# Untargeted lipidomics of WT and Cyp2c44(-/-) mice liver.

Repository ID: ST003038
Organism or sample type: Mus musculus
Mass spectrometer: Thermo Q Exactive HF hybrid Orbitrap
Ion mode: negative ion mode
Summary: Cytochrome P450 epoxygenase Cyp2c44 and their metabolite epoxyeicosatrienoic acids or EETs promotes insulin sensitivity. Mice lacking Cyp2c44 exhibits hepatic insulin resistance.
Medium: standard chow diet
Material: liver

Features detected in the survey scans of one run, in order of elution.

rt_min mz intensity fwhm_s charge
8.79 1527.1215 3.4e5 6 1
8.79 801.6123 3.2e5 5 -
8.79 700.5282 2.7e5 4 -
8.79 725.5332 2.2e5 10 -
8.79 827.6267 1.7e5 5 -
8.79 1502.1155 1.2e5 9 -
8.79 755.5403 1.0e5 8 -
8.80 838.5606 9.9e5 8 1
8.80 761.2941 7.0e5 6 -
8.80 1304.0517 6.9e5 4 -
8.80 608.5268 5.4e5 5 1
8.80 736.5290 4.3e5 7 -
8.80 880.5319 2.7e5 6 1
8.80 837.5506 1.6e5 8 -
8.80 214.1529 1.2e5 4 -
8.80 1407.0502 1.2e5 5 1
8.82 889.5813 1.2e6 6 1
8.82 801.5650 4.7e5 4 -
8.82 766.1490 4.7e5 6 3
8.82 814.5604 3.5e5 7 1
8.82 766.9519 3.2e5 6 -
8.82 1572.1141 2.4e5 7 1
8.82 1541.1358 2.1e5 7 -
8.82 300.9590 2.0e5 8 -
8.82 1434.0636 1.7e5 6 1
8.82 932.6435 1.2e5 4 -
8.84 1461.0752 8.0e5 3 -
8.84 690.5081 7.4e5 4 1
8.84 737.5350 4.8e5 8 1
8.84 915.5950 4.4e5 10 1
8.84 1454.8745 4.4e5 6 1
8.84 1518.0876 4.3e5 6 1
8.84 1544.1004 3.7e5 6 1
8.84 866.6317 1.4e5 10 -
8.86 1516.1315 2.9e5 4 -
8.86 1549.1098 2.5e5 6 -
8.86 1235.8037 1.6e5 4 -
8.88 1520.1051 1.1e6 5 1
8.88 1494.0913 9.6e5 5 1
8.88 840.6136 9.5e5 6 1
8.88 762.5666 9.4e5 5 -
8.88 1524.1028 6.6e5 3 -
8.88 815.6309 6.6e5 6 -
8.88 1562.1184 4.0e5 5 1
8.88 1551.1205 3.4e5 5 -
8.88 810.5312 3.3e5 20 1
8.88 1211.7507 3.2e5 5 -
8.88 810.6032 2.3e5 7 -
8.88 679.6243 2.2e5 5 -
8.88 631.6031 2.0e5 6 -
8.90 771.5649 1.1e6 6 -
8.90 802.5646 8.2e5 9 1
8.90 761.7037 5.8e5 11 1
8.90 840.5748 3.8e5 5 1
8.90 1546.1197 3.8e5 5 1
8.90 1588.1509 3.7e5 3 -
8.90 300.9643 3.4e5 6 -
8.90 1568.1635 2.8e5 5 1
8.90 619.6041 2.5e5 6 1
8.90 717.6773 2.0e5 7 1
8.90 1523.1144 1.8e5 5 -
8.90 704.5246 1.7e5 5 -
8.90 828.5745 1.5e5 6 -
8.90 510.4978 1.4e5 9 -
8.90 836.5417 1.3e5 7 -
8.90 852.5738 1.1e5 7 -
8.90 707.6553 1.1e5 16 1
8.92 1556.1642 6.4e5 6 1
8.92 1468.8910 4.7e5 5 1
8.92 628.5521 3.4e5 6 1
8.92 1530.1446 2.9e5 6 1
8.92 941.6135 2.2e5 6 -
8.92 747.6874 2.1e5 9 1
8.92 524.5137 1.6e5 11 -
8.94 677.6456 1.0e6 6 1
8.94 647.6350 8.8e5 6 1
8.94 1595.2040 7.5e5 5 -
8.94 208.1529 6.4e5 6 -
8.94 1582.1795 5.2e5 7 1
8.94 890.6323 3.6e5 6 1
8.94 622.5418 2.8e5 6 -
8.94 838.6023 2.3e5 5 -
8.94 1544.1655 2.1e5 6 -
8.94 824.5817 1.7e5 7 -
8.94 786.6023 1.7e5 5 1
8.94 743.6929 1.3e5 10 -
8.96 1451.1307 9.5e5 4 -
8.96 674.5137 9.2e5 4 -
8.96 1425.1147 8.2e5 4 1
8.96 865.5804 7.1e5 4 -
8.96 649.6491 3.5e5 10 1
8.96 1477.1450 2.5e5 4 -
8.96 1046.7237 2.2e5 7 -
8.96 887.6414 2.1e5 6 -
8.96 1515.1587 1.8e5 5 -
8.98 764.5605 1.2e6 6 1
8.98 866.5889 8.0e5 6 1
8.98 783.5747 8.0e5 4 -
8.98 892.6448 7.7e5 6 1
8.98 676.5288 5.7e5 4 -
